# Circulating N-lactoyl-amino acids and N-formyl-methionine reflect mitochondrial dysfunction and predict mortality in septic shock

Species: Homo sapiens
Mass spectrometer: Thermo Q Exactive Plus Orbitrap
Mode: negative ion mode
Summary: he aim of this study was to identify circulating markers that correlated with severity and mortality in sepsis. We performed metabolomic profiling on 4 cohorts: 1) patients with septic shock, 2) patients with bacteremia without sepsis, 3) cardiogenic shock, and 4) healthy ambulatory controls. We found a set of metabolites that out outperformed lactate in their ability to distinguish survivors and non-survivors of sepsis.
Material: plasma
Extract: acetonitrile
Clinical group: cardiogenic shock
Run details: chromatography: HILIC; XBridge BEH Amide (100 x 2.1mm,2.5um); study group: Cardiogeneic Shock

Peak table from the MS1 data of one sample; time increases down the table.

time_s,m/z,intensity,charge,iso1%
125,857.520,3.0e4,-,-
125,197.808,3.0e4,-,-
125,134.047,2.9e4,-,-
127,127.040,3.4e5,-,-
127,145.087,2.1e5,-,-
127,224.763,6.0e4,-,-
127,181.842,5.6e4,-,-
127,241.758,3.8e4,-,-
127,169.051,3.4e4,-,-
127,415.054,3.1e4,-,-
128,180.842,4.9e5,-,-
128,178.844,4.7e5,-,-
128,115.004,4.4e5,-,-
128,210.104,8.2e4,-,-
128,222.765,7.2e4,-,-
128,169.850,5.9e4,-,-
128,179.844,5.3e4,-,-
128,184.823,5.1e4,3,50
128,117.046,4.7e4,-,-
128,163.897,3.9e4,-,-
128,393.024,3.9e4,-,-
128,291.010,3.5e4,-,-
128,417.052,3.5e4,-,-
128,300.091,3.4e4,-,-
128,324.101,3.4e4,-,-
128,215.093,3.3e4,-,-
128,136.878,3.2e4,-,-
128,322.103,3.1e4,-,-
128,448.210,3.0e4,-,-
129,142.917,6.1e5,-,-
129,140.919,5.9e5,-,-
129,337.005,3.2e5,1,14
129,182.825,1.0e5,-,-
129,114.986,9.5e4,-,-
129,317.099,8.2e4,-,-
129,590.881,6.4e4,-,-
129,737.418,4.5e4,-,-
129,167.852,4.5e4,-,-
129,102.056,3.9e4,-,-
129,564.350,3.4e4,-,-
129,165.894,3.3e4,-,-
129,549.080,3.3e4,-,-
129,94.005,3.1e4,-,-
129,432.193,2.9e4,-,-
130,72.993,4.3e5,-,-
130,422.953,3.8e5,1,11
130,221.118,1.8e5,-,-
130,257.078,1.3e5,-,-
130,336.160,9.0e4,2,49
130,198.114,8.2e4,-,-
130,574.252,7.3e4,-,-
130,693.392,6.8e4,-,-
130,139.040,6.4e4,-,-
130,733.387,5.1e4,-,-
130,207.051,4.9e4,-,-
130,391.026,3.5e4,-,-
130,781.445,3.2e4,-,-
131,100.004,1.9e5,-,-
131,230.978,1.2e5,-,-
131,576.250,6.3e4,-,-
131,861.551,3.5e4,-,-
131,547.082,3.5e4,-,-
131,118.911,3.1e4,-,-
131,118.005,2.9e4,-,-
133,580.363,6.1e5,1,30
133,582.378,4.8e5,1,33
133,532.839,3.5e5,1,16
133,602.347,3.3e5,1,34
133,113.061,2.0e5,-,-
133,200.129,1.7e5,-,-
133,232.975,1.5e5,-,-
133,561.332,1.4e5,1,33
133,209.082,9.9e4,-,-
133,197.057,8.2e4,-,-
133,369.156,7.3e4,-,-
133,585.332,6.3e4,1,47
133,194.056,6.3e4,-,-
133,604.363,5.3e4,-,-
133,626.347,5.0e4,-,-
133,777.413,4.3e4,-,-
133,584.357,4.3e4,-,-
133,350.151,3.5e4,-,-
133,604.328,3.2e4,-,-
134,537.331,4.7e5,1,30
134,273.972,3.0e5,1,12
134,391.177,2.8e5,1,24
134,135.045,1.3e5,-,-
134,468.160,8.7e4,-,-
134,565.363,8.5e4,1,27
134,117.071,7.9e4,-,-
134,568.363,4.8e4,-,-
134,203.033,4.4e4,-,-
134,222.122,4.4e4,-,-
134,673.991,4.3e4,-,-
134,399.066,4.1e4,-,-
134,101.028,3.7e4,-,-
134,546.855,3.1e4,-,-
134,467.193,3.0e4,-,-
135,111.020,3.3e5,-,-
135,133.066,1.7e5,-,-
